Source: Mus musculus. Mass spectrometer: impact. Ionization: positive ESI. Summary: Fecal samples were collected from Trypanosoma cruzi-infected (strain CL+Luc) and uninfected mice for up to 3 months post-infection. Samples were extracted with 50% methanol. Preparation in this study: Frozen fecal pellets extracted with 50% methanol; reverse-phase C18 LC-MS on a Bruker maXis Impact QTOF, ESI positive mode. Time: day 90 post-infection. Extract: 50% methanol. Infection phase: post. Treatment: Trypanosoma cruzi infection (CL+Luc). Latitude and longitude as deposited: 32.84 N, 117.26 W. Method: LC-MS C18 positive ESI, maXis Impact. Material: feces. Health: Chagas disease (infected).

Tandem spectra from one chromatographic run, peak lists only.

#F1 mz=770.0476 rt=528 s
mz | Abund
----- | -----
117.0953 | 1000
175.1367 | 831
233.1777 | 441
447.2935 | 368
157.1274 | 335
99.0851 | 335
103.0435 | 319
709.4352 | 297
115.0795 | 289
389.2536 | 275
186.1280 | 272
157.1085 | 272
477.2681 | 255
361.1829 | 226
419.2286 | 226
535.3111 | 201
593.3535 | 201
291.2234 | 191
651.3948 | 189
108.0913 | 188
205.1102 | 183
563.3773 | 176
505.3367 | 167
767.4777 | 166
147.0703 | 155
768.4919 | 140
313.1986 | 137
215.1493 | 132
594.3584 | 124
137.1126 | 120
234.1805 | 116
87.0476 | 111
172.0921 | 107
710.4448 | 102
766.5178 | 98
176.1423 | 88

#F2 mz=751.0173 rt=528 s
mz | Abund
----- | -----
117.0957 | 1000
389.2522 | 672
175.1367 | 669
447.2949 | 604
748.1531 | 504
607.3640 | 494
233.1773 | 475
747.8211 | 461
186.1281 | 457
723.4508 | 435
665.4100 | 428
433.2417 | 411
157.1251 | 407
103.0435 | 395
549.3249 | 393
505.3354 | 390
747.4849 | 389
491.2820 | 349
157.1080 | 336
99.0859 | 325
375.2000 | 275
215.1497 | 257
115.0804 | 242
87.0490 | 236
563.3807 | 231
748.4882 | 224
313.2015 | 197
331.2138 | 182
161.0862 | 172
666.4081 | 167
608.3735 | 166
255.1621 | 166
371.2418 | 157
724.4485 | 155
429.2830 | 150
506.3397 | 143

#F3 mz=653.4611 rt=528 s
mz | Abund
----- | -----
175.1367 | 1000
117.0959 | 981
389.2509 | 719
99.0844 | 686
133.0893 | 601
233.1790 | 576
89.0655 | 534
447.2954 | 496
177.1161 | 437
157.1268 | 433
505.3352 | 415
87.0496 | 408
563.3785 | 404
621.4194 | 382
144.0808 | 349
448.2997 | 343
166.0948 | 339
108.0902 | 333
595.7325 | 331
313.1993 | 308
651.4036 | 304
449.2689 | 275
419.2538 | 262
641.3683 | 256
477.2887 | 233
433.2762 | 232
525.2864 | 232
595.3791 | 223
579.3726 | 221
115.0793 | 214
583.3249 | 214
137.1115 | 211
387.2402 | 200
491.3227 | 195
429.2829 | 185
331.2040 | 184

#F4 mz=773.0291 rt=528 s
mz | Abund
----- | -----
117.0954 | 1000
175.1365 | 655
389.2504 | 401
233.1775 | 380
535.3084 | 328
651.3889 | 328
447.2917 | 326
709.4362 | 312
505.3356 | 303
157.1259 | 270
477.2657 | 258
87.0493 | 239
419.2272 | 233
593.3568 | 223
186.1273 | 222
767.4777 | 219
99.0843 | 200
115.0813 | 197
157.1119 | 196
103.0436 | 189
563.3792 | 189
361.1839 | 188
313.2015 | 185
771.4998 | 164
137.1105 | 163
621.4140 | 162
147.0696 | 153
108.0908 | 141
768.4802 | 140
205.1111 | 139
371.2383 | 137
172.0953 | 123
215.1478 | 112
445.2803 | 105
331.2106 | 104
197.1144 | 103

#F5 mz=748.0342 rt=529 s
mz | Abund
----- | -----
117.0955 | 1000
175.1366 | 810
745.1797 | 775
745.5151 | 540
744.8425 | 533
233.1782 | 469
157.1263 | 445
103.0443 | 403
389.2525 | 367
99.0858 | 356
447.2935 | 336
115.0798 | 314
491.2874 | 300
433.2419 | 297
723.4539 | 282
745.8563 | 260
186.1286 | 258
607.3688 | 251
563.3793 | 241
665.4052 | 233
505.3381 | 203
549.3228 | 203
331.2121 | 198
87.0500 | 189
313.2014 | 180
375.2001 | 176
108.0905 | 159
133.0894 | 153
176.1401 | 142
215.1471 | 141
724.4510 | 133
81.0365 | 132
746.1898 | 129
621.4216 | 128
492.2868 | 118
666.4124 | 113

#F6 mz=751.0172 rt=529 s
mz | Abund
----- | -----
117.0948 | 1000
747.8177 | 967
175.1374 | 878
447.2952 | 689
389.2534 | 621
607.3668 | 581
748.1550 | 572
723.4487 | 569
433.2408 | 519
233.1785 | 516
665.4080 | 514
549.3245 | 500
491.2838 | 498
186.1284 | 497
747.4861 | 489
103.0444 | 478
375.2004 | 442
99.0848 | 441
157.1264 | 418
331.2114 | 407
505.3393 | 381
157.1067 | 352
115.0801 | 327
371.2443 | 312
748.4902 | 296
563.3773 | 295
161.0849 | 275
313.2004 | 253
621.4181 | 239
724.4532 | 235
608.3756 | 226
87.0498 | 220
215.1486 | 197
666.4089 | 190
108.0906 | 188
317.1605 | 175

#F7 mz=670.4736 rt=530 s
mz | Abund
----- | -----
117.0961 | 1000
447.2944 | 852
389.2545 | 836
505.3331 | 627
175.1375 | 556
563.3806 | 536
233.1764 | 504
621.4160 | 415
313.1989 | 415
133.0905 | 242
331.2145 | 237
186.1251 | 235
157.1074 | 234
371.2407 | 219
390.2560 | 217
668.0739 | 208
506.3399 | 204
448.2986 | 198
157.1263 | 196
99.0850 | 192
564.3805 | 162
622.4277 | 161
81.0365 | 159
177.1184 | 148
667.7299 | 141
255.1598 | 133
445.2817 | 133
291.2174 | 124
115.0795 | 117
108.0895 | 115
561.3674 | 114
668.7500 | 112
87.0495 | 112
234.1833 | 107
429.2807 | 103
610.7424 | 102

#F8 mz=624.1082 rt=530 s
mz | Abund
----- | -----
622.0305 | 1000
117.0958 | 258
175.1386 | 170
389.2493 | 129
447.2954 | 126
157.1252 | 117
540.0070 | 107
87.0491 | 98
115.0795 | 96
133.0888 | 95
177.1142 | 90
99.0859 | 87
233.1778 | 83
89.0660 | 77
505.3338 | 77
313.1998 | 74
331.2099 | 68
563.3732 | 63
333.1919 | 62
437.2370 | 60
621.4193 | 58
103.0434 | 57
419.2667 | 55
556.3296 | 53
377.2186 | 48
469.2838 | 48
371.2439 | 47
390.2542 | 47
118.0987 | 46
621.9418 | 44
621.0620 | 43

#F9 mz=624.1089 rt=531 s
mz | Abund
----- | -----
622.0300 | 1000
117.0956 | 284
133.0903 | 175
175.1378 | 162
447.2942 | 158
233.1781 | 129
389.2571 | 125
87.0493 | 120
99.0841 | 118
563.3777 | 105
505.3381 | 101
331.2114 | 101
621.4178 | 97
540.0051 | 91
115.0793 | 80
177.1148 | 76
437.2387 | 76
157.1274 | 72
553.3251 | 69
451.2188 | 67
313.1992 | 65
89.0649 | 65
611.3661 | 57
491.3147 | 56
103.0430 | 55
291.2253 | 54
405.2463 | 50
578.3673 | 47
371.2388 | 47
612.3629 | 44
495.2801 | 44
520.3309 | 42
186.1289 | 42

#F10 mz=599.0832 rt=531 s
mz | Abund
----- | -----
117.0958 | 1000
596.0580 | 695
596.3901 | 667
389.2562 | 602
175.1369 | 597
447.2940 | 578
596.7292 | 409
505.3355 | 388
87.0492 | 326
157.1271 | 321
233.1782 | 287
363.1637 | 278
133.0894 | 260
595.3331 | 256
108.0930 | 239
103.0439 | 237
331.2107 | 230
421.2064 | 228
537.2888 | 222
563.3776 | 210
367.2055 | 198
479.2459 | 195
371.2414 | 190
425.2468 | 164
483.2964 | 162
313.2006 | 154
255.1585 | 152
597.0643 | 150
177.1136 | 139
89.0633 | 137
454.2631 | 137
596.3317 | 136
506.3379 | 135
115.0811 | 134

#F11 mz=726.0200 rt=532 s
mz | Abund
----- | -----
117.0962 | 1000
175.1376 | 975
233.1782 | 447
157.1265 | 388
99.0850 | 385
447.2968 | 363
389.2558 | 333
117.0583 | 321
115.0813 | 314
87.0492 | 298
331.2104 | 263
505.3018 | 250
621.3988 | 244
389.2176 | 238
563.3466 | 233
108.0921 | 226
447.2596 | 203
186.1281 | 193
505.3412 | 184
137.1108 | 172
679.4329 | 170
313.2016 | 167
291.2204 | 144
175.0994 | 135
215.1510 | 118
390.2592 | 114
622.3860 | 113
255.1644 | 112
233.1416 | 112
133.0910 | 108
371.2408 | 106
723.7900 | 102
371.2070 | 98
680.4253 | 94
234.1819 | 93
619.4050 | 92

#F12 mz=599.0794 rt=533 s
mz | Abund
----- | -----
596.3926 | 1000
596.0573 | 940
117.0958 | 623
596.7236 | 537
175.1371 | 481
447.2968 | 414
597.0687 | 316
389.2550 | 275
133.0902 | 229
89.0660 | 218
505.3411 | 216
595.3325 | 208
233.1799 | 185
313.2037 | 184
597.4065 | 164
331.2126 | 154
87.0477 | 147
563.3792 | 142
115.0805 | 137
363.1655 | 137
157.1249 | 130
99.0838 | 129
421.2106 | 120
186.1300 | 116
545.3705 | 116
445.2846 | 114
371.2401 | 111
103.0421 | 111
479.2887 | 110
537.3010 | 107
393.2151 | 103
506.3392 | 99
108.0906 | 95

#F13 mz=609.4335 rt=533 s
mz | Abund
----- | -----
117.0951 | 1000
447.2938 | 716
175.1365 | 708
133.0903 | 652
389.2533 | 562
99.0848 | 387
563.3777 | 362
157.1261 | 338
505.3353 | 335
393.2142 | 329
313.2016 | 321
567.3358 | 272
451.2551 | 265
115.0800 | 263
144.0808 | 262
233.1781 | 262
440.2731 | 254
331.2098 | 251
89.0645 | 236
177.1167 | 223
429.2833 | 217
371.2400 | 189
606.3996 | 187
103.0439 | 186
415.2564 | 181
87.0493 | 170
506.3420 | 169
433.2782 | 166
509.2995 | 164
291.2230 | 162

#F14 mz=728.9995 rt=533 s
mz | Abund
----- | -----
117.0959 | 1000
175.1378 | 758
447.2939 | 557
389.2531 | 520
447.2617 | 424
505.3051 | 422
563.3495 | 386
389.2165 | 382
621.3820 | 367
679.4269 | 359
233.1791 | 345
157.1272 | 326
186.1277 | 311
99.0860 | 289
117.0592 | 275
157.1074 | 263
115.0804 | 231
313.2023 | 229
331.2137 | 226
371.2449 | 205
87.0493 | 195
699.4829 | 180
175.0997 | 165
108.0918 | 163
680.4279 | 154
331.1790 | 148
622.3919 | 147
291.2219 | 138
177.1203 | 135
255.1594 | 133
234.1826 | 126
487.3274 | 121
545.3669 | 117
166.1330 | 114
503.3231 | 112
699.9759 | 107

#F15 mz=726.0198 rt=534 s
mz | Abund
----- | -----
117.0957 | 1000
175.1376 | 775
233.1781 | 411
157.1259 | 388
117.0594 | 365
447.2910 | 334
99.0856 | 334
389.2542 | 326
108.0912 | 325
447.2624 | 290
563.3411 | 284
115.0803 | 278
87.0494 | 256
679.4297 | 242
505.3063 | 228
621.4149 | 224
505.3328 | 215
186.1269 | 206
621.3839 | 199
389.2206 | 179
157.1073 | 159
137.1112 | 158
313.1999 | 151
699.4853 | 145
331.2113 | 140
175.1021 | 138
699.9843 | 129
448.2643 | 119
81.0366 | 113
255.1577 | 110
371.2411 | 110
133.0892 | 104
622.3792 | 102
215.1538 | 101
291.2191 | 99
390.2589 | 89

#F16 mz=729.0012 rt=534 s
mz | Abund
----- | -----
117.0957 | 1000
175.1370 | 695
447.2928 | 456
389.2503 | 417
233.1774 | 406
679.4258 | 365
447.2600 | 334
621.3886 | 288
505.3328 | 288
117.0591 | 279
157.1269 | 274
99.0857 | 271
115.0799 | 262
186.1269 | 259
563.3434 | 254
505.3029 | 254
389.2204 | 251
563.3759 | 249
313.2032 | 243
157.1072 | 240
108.0916 | 206
331.2133 | 191
674.1089 | 148
291.2180 | 147
371.2471 | 141
175.1010 | 134
622.3950 | 133
331.1774 | 132
680.4294 | 132
699.4762 | 132
506.3318 | 123
699.9778 | 123
176.1417 | 122
564.3488 | 116
137.1135 | 113
429.2827 | 108

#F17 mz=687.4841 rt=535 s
mz | Abund
----- | -----
133.0913 | 1000
117.0957 | 868
175.1370 | 738
115.0805 | 445
89.0654 | 432
177.1182 | 428
233.1780 | 406
99.0845 | 337
447.2893 | 257
157.1273 | 242
144.0815 | 240
118.0997 | 223
419.2622 | 219
463.2891 | 218
87.0496 | 214
551.3396 | 209
684.4294 | 200
435.2592 | 198
221.1409 | 190
565.3578 | 189
166.0946 | 186
579.3724 | 185
667.4208 | 179
681.4444 | 177
449.2729 | 177
639.4019 | 172
611.3602 | 171
291.2204 | 169
393.2093 | 169
629.4262 | 167
595.3633 | 164
389.2478 | 161
429.2807 | 160
521.3314 | 160
653.4105 | 160
553.3317 | 158

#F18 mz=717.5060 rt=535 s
mz | Abund
----- | -----
117.0961 | 1000
175.1373 | 567
233.1775 | 297
115.0806 | 294
99.0860 | 274
563.3452 | 273
117.0595 | 251
679.4297 | 240
505.2950 | 237
389.2528 | 230
389.2154 | 224
621.3861 | 224
157.1235 | 193
108.0908 | 180
159.1436 | 152
447.2911 | 142
505.3382 | 142
87.0493 | 139
709.1042 | 137
680.4344 | 127
715.4781 | 126
371.2416 | 121
331.2118 | 116
177.1189 | 116
506.3047 | 110
144.0837 | 109
175.1023 | 109
664.4255 | 108
133.0919 | 107
101.0998 | 105
89.0637 | 104
714.9715 | 104
81.0370 | 103
503.3202 | 96
607.4022 | 95
137.1103 | 94

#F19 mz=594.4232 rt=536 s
mz | Abund
----- | -----
117.0955 | 1000
447.2959 | 960
389.2523 | 824
505.3332 | 748
175.1371 | 586
133.0904 | 488
157.1275 | 449
581.3529 | 399
523.3098 | 367
592.3860 | 328
87.0489 | 315
349.1874 | 307
186.1275 | 288
371.2419 | 283
313.2000 | 279
115.0804 | 276
563.3750 | 275
331.2122 | 274
233.1788 | 274
99.0857 | 267
177.1172 | 264
157.1072 | 257
327.2064 | 231
418.2535 | 223
448.2957 | 222
506.3479 | 222
407.2276 | 221
465.2709 | 203
89.0640 | 200
390.2532 | 192
592.8881 | 191
118.1015 | 183
476.3017 | 157

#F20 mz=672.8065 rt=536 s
mz | Abund
----- | -----
670.4588 | 1000
670.9600 | 768
117.0957 | 433
133.0900 | 342
177.1167 | 256
175.1364 | 241
669.9538 | 191
157.1272 | 168
233.1783 | 167
669.4503 | 166
89.0656 | 164
99.0863 | 147
115.0795 | 145
144.0815 | 113
565.3546 | 112
615.0842 | 106
87.0490 | 93
623.4021 | 92
669.7646 | 91
670.6964 | 86
593.3837 | 83
505.3297 | 79
637.4120 | 78
377.2213 | 75
579.3782 | 73
639.3880 | 73
595.3660 | 72
651.4228 | 72
349.1888 | 72
305.1631 | 70
435.2604 | 70
151.0893 | 69
449.2769 | 67

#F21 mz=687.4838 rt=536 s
mz | Abund
----- | -----
117.0955 | 1000
175.1369 | 820
133.0905 | 622
157.1280 | 492
177.1176 | 450
629.4287 | 420
89.0642 | 401
166.0929 | 344
233.1785 | 337
99.0858 | 335
447.2960 | 334
629.7549 | 322
621.4194 | 318
389.2542 | 304
681.4401 | 290
535.3511 | 280
87.0495 | 268
144.0818 | 255
115.0797 | 245
221.1418 | 241
630.1014 | 229
419.2635 | 228
493.3003 | 219
505.3320 | 216
377.2184 | 205
393.2121 | 201
521.3301 | 201
176.1430 | 193
639.3904 | 193
463.2935 | 191
539.3063 | 187
623.3984 | 183
669.3969 | 181
108.0912 | 179
479.2828 | 179
507.3171 | 177

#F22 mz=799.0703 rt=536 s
mz | Abund
----- | -----
175.1371 | 1000
117.0945 | 868
233.1786 | 576
157.1264 | 473
447.2936 | 435
115.0804 | 364
99.0861 | 337
389.2544 | 337
709.4391 | 334
505.3342 | 331
186.1275 | 328
796.5217 | 320
651.3956 | 308
157.1098 | 281
535.3109 | 260
767.4760 | 259
147.0689 | 249
103.0441 | 235
593.3548 | 223
796.8566 | 217
477.2675 | 212
205.1128 | 209
87.0494 | 207
108.0907 | 196
796.1887 | 189
361.1865 | 187
795.5341 | 176
419.2309 | 175
621.4200 | 167
563.3768 | 161
291.2222 | 158
176.1396 | 150
331.2135 | 145
349.2635 | 129
166.1318 | 129
215.1498 | 128

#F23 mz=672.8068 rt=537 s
mz | Abund
----- | -----
670.4595 | 1000
670.9590 | 593
117.0955 | 428
133.0907 | 313
157.1275 | 290
669.4443 | 227
175.1369 | 224
177.1164 | 217
99.0852 | 207
89.0653 | 206
669.9573 | 165
389.2542 | 161
87.0496 | 153
115.0790 | 152
233.1780 | 147
505.3322 | 131
593.3837 | 118
144.0811 | 117
405.2480 | 107
563.3766 | 100
437.2379 | 97
166.0934 | 96
637.4160 | 94
447.2927 | 89
609.3861 | 86
623.4000 | 86
667.4305 | 84
363.2052 | 79
521.3326 | 78
579.3685 | 78
651.4339 | 77
669.7737 | 76
595.3635 | 74
463.2919 | 73
653.4053 | 73
391.2274 | 72

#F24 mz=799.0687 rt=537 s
mz | Abund
----- | -----
117.0957 | 1000
175.1374 | 794
233.1772 | 474
157.1259 | 469
389.2531 | 407
115.0808 | 346
99.0857 | 313
767.4756 | 292
593.3508 | 269
447.2966 | 251
186.1286 | 251
796.5216 | 241
157.1091 | 236
535.3114 | 219
505.3351 | 214
103.0434 | 206
108.0909 | 200
205.1129 | 197
709.4351 | 197
419.2277 | 195
87.0501 | 186
147.0700 | 186
651.3932 | 178
563.3806 | 170
291.2210 | 164
621.4184 | 159
477.2716 | 153
361.1817 | 149
796.1873 | 147
795.5386 | 144
137.1106 | 127
506.3454 | 125
313.2025 | 124
448.2945 | 121
101.1020 | 118
166.1340 | 111

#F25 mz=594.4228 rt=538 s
mz | Abund
----- | -----
117.0958 | 1000
389.2524 | 955
447.2890 | 692
591.3821 | 630
581.3459 | 619
563.3788 | 592
175.1360 | 581
349.1883 | 580
133.0924 | 524
505.3378 | 492
591.0509 | 487
313.2020 | 442
331.2114 | 424
506.3361 | 413
99.0865 | 383
523.3188 | 356
233.1795 | 325
103.0446 | 322
592.1343 | 310
157.1084 | 278
255.1553 | 266
448.3078 | 258
476.7962 | 250
115.0800 | 244
371.2415 | 233
177.1176 | 214
476.2983 | 210
108.0911 | 209
465.2591 | 205
89.0633 | 202
390.2580 | 202
564.3696 | 201
87.0502 | 199
81.0371 | 196
144.0793 | 184
429.2868 | 184

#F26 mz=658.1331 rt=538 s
mz | Abund
----- | -----
117.0949 | 1000
175.1368 | 943
133.0906 | 911
115.0809 | 629
89.0648 | 591
87.0487 | 495
177.1163 | 492
233.1775 | 470
99.0857 | 469
389.2549 | 459
157.1265 | 440
505.3346 | 291
447.2938 | 262
563.3804 | 249
655.4072 | 218
593.3928 | 208
333.1938 | 205
565.3599 | 205
477.3084 | 204
419.2624 | 203
595.3663 | 196
579.3698 | 191
363.2021 | 190
495.2383 | 181
313.2033 | 181
551.3395 | 179
637.4130 | 173
623.3954 | 168
537.3235 | 165
621.4210 | 165
439.2760 | 164
349.1891 | 162
435.2628 | 162
391.2344 | 161

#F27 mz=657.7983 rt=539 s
mz | Abund
----- | -----
117.0961 | 1000
175.1370 | 721
133.0900 | 632
157.1273 | 417
99.0861 | 394
177.1162 | 385
115.0802 | 366
505.3360 | 307
233.1789 | 305
87.0495 | 282
389.2529 | 277
447.2920 | 277
89.0652 | 276
653.4133 | 220
349.1887 | 183
637.4172 | 167
419.2592 | 163
313.2024 | 156
391.2336 | 155
221.1463 | 149
655.4129 | 148
331.2109 | 146
535.3407 | 140
491.3188 | 137
108.0901 | 135
593.3871 | 135
654.7605 | 135
166.0962 | 129
435.2565 | 128
495.2395 | 128
144.0824 | 125
611.3355 | 125
393.2108 | 125
433.2733 | 125
477.3086 | 124
565.3655 | 123

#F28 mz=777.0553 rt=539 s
mz | Abund
----- | -----
117.0959 | 1000
175.1373 | 895
233.1798 | 483
157.1264 | 366
99.0855 | 350
447.2961 | 342
157.1069 | 338
186.1290 | 327
389.2511 | 302
665.4141 | 264
505.3347 | 264
491.2859 | 260
115.0809 | 248
161.0845 | 240
723.4518 | 236
563.3780 | 222
433.2472 | 221
607.3721 | 207
103.0449 | 205
313.2012 | 192
108.0908 | 184
549.3267 | 178
291.2195 | 160
331.2126 | 145
621.4139 | 144
87.0485 | 137
215.1513 | 121
724.4534 | 115
244.1695 | 112
177.1214 | 110
679.4612 | 108
492.2943 | 108
737.5049 | 107
137.1129 | 106
133.0905 | 101
375.1980 | 100

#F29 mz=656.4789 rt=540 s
mz | Abund
----- | -----
117.0957 | 1000
175.1364 | 634
133.0907 | 519
115.0794 | 402
447.2968 | 299
505.3338 | 295
157.1256 | 287
233.1785 | 284
89.0649 | 279
177.1169 | 269
99.0856 | 227
87.0493 | 211
563.3762 | 208
389.2528 | 200
654.4220 | 199
621.4215 | 193
166.0954 | 191
313.2007 | 176
349.1890 | 151
371.2375 | 150
186.1297 | 149
481.2696 | 131
539.3135 | 123
393.2130 | 117
653.4075 | 115
137.1102 | 113
477.2993 | 110
108.0894 | 107
651.4204 | 106
597.3489 | 105

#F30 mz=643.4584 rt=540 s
mz | Abund
----- | -----
117.0958 | 1000
133.0905 | 696
175.1362 | 680
115.0806 | 535
177.1186 | 476
447.2917 | 450
89.0646 | 401
505.3365 | 394
640.4203 | 390
389.2498 | 376
157.1269 | 342
99.0861 | 336
563.3762 | 323
233.1795 | 314
87.0498 | 285
463.2851 | 254
609.3835 | 228
637.4119 | 225
579.3760 | 224
347.2080 | 217
144.0822 | 211
593.3918 | 204
419.2666 | 195
186.1302 | 194
507.3206 | 185
477.3052 | 181
449.2768 | 172
521.3380 | 170
537.3304 | 169
166.0942 | 167
313.1985 | 166
479.2878 | 166
305.1628 | 164
567.3073 | 163
